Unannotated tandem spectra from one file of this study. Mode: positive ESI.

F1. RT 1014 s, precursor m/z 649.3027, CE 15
m/z 649.302 y 100, m/z 133.086 y 2

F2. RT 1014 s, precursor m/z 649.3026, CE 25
m/z 649.302 y 100, m/z 133.086 y 2, m/z 103.039 y 4, m/z 89.060 y 3

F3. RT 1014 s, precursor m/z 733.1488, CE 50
m/z 321.101 y 23, m/z 303.091 y 100, m/z 293.106 y 17, m/z 279.091 y 12, m/z 275.096 y 98, m/z 263.059 y 17, m/z 235.101 y 18, m/z 235.064 y 21, m/z 233.085 y 23, m/z 175.028 y 18, m/z 157.017 y 37, m/z 116.986 y 20, m/z 98.976 y 23, m/z 56.965 y 18

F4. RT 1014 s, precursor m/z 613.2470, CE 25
m/z 613.246 y 100, m/z 555.240 y 2

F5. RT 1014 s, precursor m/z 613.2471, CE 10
m/z 613.340 y 9, m/z 613.246 y 100

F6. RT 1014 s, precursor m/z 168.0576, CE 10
m/z 168.058 y 100, m/z 151.031 y 1

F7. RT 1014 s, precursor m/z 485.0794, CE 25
m/z 485.079 y 31, m/z 421.117 y 13, m/z 405.122 y 100, m/z 309.121 y 6, m/z 308.118 y 3, m/z 307.115 y 3, m/z 269.000 y 7, m/z 263.080 y 4, m/z 245.070 y 11, m/z 207.054 y 16, m/z 189.044 y 13, m/z 177.074 y 7, m/z 176.071 y 24, m/z 171.080 y 3

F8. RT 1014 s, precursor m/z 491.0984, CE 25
m/z 449.077 y 8, m/z 431.066 y 10, m/z 390.016 y 9, m/z 389.055 y 12, m/z 373.059 y 17, m/z 371.044 y 100, m/z 346.026 y 8, m/z 327.055 y 11, m/z 316.015 y 31, m/z 315.054 y 25, m/z 297.044 y 7, m/z 233.008 y 8, m/z 190.998 y 9, m/z 171.081 y 10

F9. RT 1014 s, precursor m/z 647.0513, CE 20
m/z 647.052 y 59, m/z 487.059 y 28, m/z 388.011 y 16, m/z 370.000 y 39, m/z 352.998 y 100, m/z 351.990 y 21, m/z 327.990 y 14, m/z 327.064 y 12, m/z 325.064 y 6, m/z 296.070 y 6, m/z 289.036 y 14, m/z 288.027 y 13, m/z 245.009 y 8, m/z 118.065 y 6

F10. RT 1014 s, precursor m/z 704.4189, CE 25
m/z 133.086 y 2, m/z 114.066 y 100

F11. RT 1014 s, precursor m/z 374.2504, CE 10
m/z 374.251 y 100, m/z 329.009 y 2, m/z 310.998 y 8, m/z 305.993 y 2, m/z 297.167 y 2, m/z 292.988 y 2, m/z 287.982 y 6, m/z 269.972 y 1, m/z 135.116 y 1

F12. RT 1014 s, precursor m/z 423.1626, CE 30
m/z 423.163 y 100, m/z 365.157 y 3, m/z 248.132 y 3, m/z 247.130 y 27, m/z 247.095 y 6, m/z 231.101 y 1, m/z 193.122 y 1

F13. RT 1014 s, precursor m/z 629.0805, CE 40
m/z 352.028 y 21, m/z 334.017 y 5, m/z 279.011 y 3, m/z 274.006 y 28, m/z 255.995 y 100, m/z 237.985 y 18, m/z 226.039 y 26, m/z 224.014 y 3, m/z 218.049 y 4, m/z 208.028 y 61, m/z 192.033 y 5

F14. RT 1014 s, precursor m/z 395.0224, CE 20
m/z 389.022 y 13, m/z 371.011 y 89, m/z 353.001 y 100, m/z 334.990 y 22, m/z 321.063 y 7, m/z 263.021 y 31, m/z 253.073 y 6, m/z 229.118 y 10, m/z 219.101 y 42, m/z 219.084 y 6, m/z 219.065 y 12, m/z 207.016 y 11, m/z 201.124 y 26, m/z 191.107 y 7

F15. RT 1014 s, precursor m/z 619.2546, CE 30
m/z 619.254 y 100, m/z 561.249 y 8, m/z 147.064 y 1, m/z 133.085 y 1, m/z 131.069 y 1, m/z 103.074 y 1, m/z 103.038 y 15, m/z 89.058 y 2, m/z 87.043 y 2

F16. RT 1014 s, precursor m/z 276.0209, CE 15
m/z 276.021 y 100, m/z 253.074 y 1, m/z 252.896 y 1, m/z 216.131 y 1, m/z 85.029 y 1

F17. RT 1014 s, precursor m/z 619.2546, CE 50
m/z 619.255 y 8, m/z 562.253 y 15, m/z 561.249 y 100, m/z 309.128 y 5, m/z 287.146 y 7, m/z 283.112 y 9, m/z 265.102 y 7, m/z 253.102 y 5, m/z 243.120 y 6, m/z 239.086 y 20, m/z 209.075 y 4, m/z 195.060 y 11, m/z 151.033 y 7, m/z 103.038 y 5

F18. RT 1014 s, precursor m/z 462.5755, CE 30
m/z 370.039 y 5, m/z 353.031 y 5, m/z 352.028 y 44, m/z 334.018 y 8, m/z 315.044 y 6, m/z 297.074 y 10, m/z 296.070 y 100, m/z 274.006 y 11, m/z 255.995 y 23, m/z 236.049 y 3, m/z 198.022 y 14, m/z 188.082 y 7, m/z 179.086 y 4, m/z 136.076 y 9

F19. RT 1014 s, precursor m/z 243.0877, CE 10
m/z 243.088 y 100, m/z 231.070 y 6, m/z 222.065 y 7, m/z 220.906 y 1, m/z 219.978 y 1, m/z 219.966 y 3, m/z 210.065 y 3, m/z 203.034 y 1, m/z 201.990 y 2, m/z 178.975 y 5, m/z 177.979 y 1, m/z 162.007 y 1, m/z 160.964 y 3, m/z 159.969 y 1

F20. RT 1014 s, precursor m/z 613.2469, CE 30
m/z 613.246 y 100, m/z 556.243 y 1, m/z 555.240 y 8

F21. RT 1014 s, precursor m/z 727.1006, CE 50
m/z 315.054 y 65, m/z 309.065 y 33, m/z 297.043 y 32, m/z 291.054 y 43, m/z 287.059 y 32, m/z 269.048 y 24, m/z 263.059 y 35, m/z 245.048 y 100, m/z 227.038 y 37, m/z 171.080 y 54, m/z 134.997 y 33, m/z 116.986 y 75, m/z 98.975 y 78, m/z 84.960 y 37

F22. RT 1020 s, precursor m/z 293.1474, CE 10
m/z 293.150 y 100, m/z 291.113 y 3, m/z 276.121 y 2, m/z 275.128 y 3, m/z 275.092 y 2, m/z 273.103 y 16, m/z 270.052 y 12, m/z 269.050 y 5, m/z 268.066 y 2, m/z 252.041 y 9, m/z 251.039 y 3, m/z 228.913 y 2, m/z 130.049 y 1, m/z 61.040 y 3

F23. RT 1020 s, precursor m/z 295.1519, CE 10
m/z 295.152 y 100, m/z 280.919 y 1, m/z 277.217 y 2, m/z 277.144 y 3, m/z 272.882 y 1, m/z 272.047 y 5, m/z 272.010 y 2, m/z 267.114 y 1, m/z 267.052 y 3, m/z 259.133 y 3, m/z 255.016 y 2, m/z 249.092 y 2, m/z 249.042 y 1, m/z 211.027 y 2

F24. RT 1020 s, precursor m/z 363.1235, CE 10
m/z 363.124 y 100, m/z 346.177 y 2, m/z 345.114 y 2, m/z 342.206 y 2, m/z 336.334 y 1, m/z 335.117 y 9, m/z 238.039 y 3, m/z 221.093 y 4, m/z 177.878 y 2, m/z 176.154 y 1, m/z 167.090 y 2, m/z 150.960 y 2, m/z 143.925 y 2, m/z 56.938 y 2

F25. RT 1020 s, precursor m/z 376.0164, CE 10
m/z 376.017 y 7, m/z 371.011 y 90, m/z 370.949 y 3, m/z 353.001 y 100, m/z 334.990 y 15, m/z 178.225 y 7, m/z 172.084 y 3, m/z 71.094 y 3

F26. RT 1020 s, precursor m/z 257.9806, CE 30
m/z 235.015 y 6, m/z 225.886 y 6, m/z 212.000 y 11, m/z 194.018 y 63, m/z 193.990 y 50, m/z 192.982 y 7, m/z 166.023 y 30, m/z 155.033 y 13, m/z 132.044 y 11, m/z 125.935 y 65, m/z 102.969 y 5, m/z 84.959 y 24, m/z 62.981 y 100, m/z 56.964 y 5

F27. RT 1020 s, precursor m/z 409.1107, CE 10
m/z 409.110 y 100, m/z 400.126 y 4, m/z 391.140 y 2, m/z 391.121 y 2, m/z 391.097 y 1, m/z 377.090 y 2, m/z 363.143 y 2, m/z 359.081 y 1, m/z 327.144 y 2, m/z 251.128 y 1, m/z 233.117 y 12, m/z 159.117 y 2, m/z 141.018 y 2, m/z 137.059 y 1

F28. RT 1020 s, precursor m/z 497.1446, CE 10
m/z 497.141 y 11, m/z 492.344 y 3, m/z 480.676 y 3, m/z 456.086 y 8, m/z 455.124 y 5, m/z 437.113 y 100, m/z 431.960 y 3, m/z 377.092 y 15, m/z 339.075 y 3, m/z 333.102 y 4, m/z 298.158 y 3, m/z 290.276 y 3, m/z 282.960 y 3, m/z 232.002 y 3

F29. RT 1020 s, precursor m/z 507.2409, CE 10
m/z 507.241 y 100, m/z 478.375 y 1, m/z 447.132 y 2, m/z 429.173 y 1, m/z 331.209 y 4, m/z 331.173 y 11, m/z 331.117 y 1, m/z 330.171 y 4, m/z 202.106 y 1, m/z 144.155 y 1, m/z 111.910 y 1

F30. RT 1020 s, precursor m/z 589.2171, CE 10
m/z 589.215 y 34, m/z 527.466 y 4, m/z 500.291 y 4, m/z 499.926 y 5, m/z 473.272 y 5, m/z 414.274 y 5, m/z 413.185 y 48, m/z 401.112 y 100, m/z 275.872 y 5, m/z 207.978 y 5, m/z 207.875 y 5, m/z 177.173 y 4, m/z 98.931 y 5, m/z 74.040 y 5

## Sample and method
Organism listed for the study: Homo sapiens
Data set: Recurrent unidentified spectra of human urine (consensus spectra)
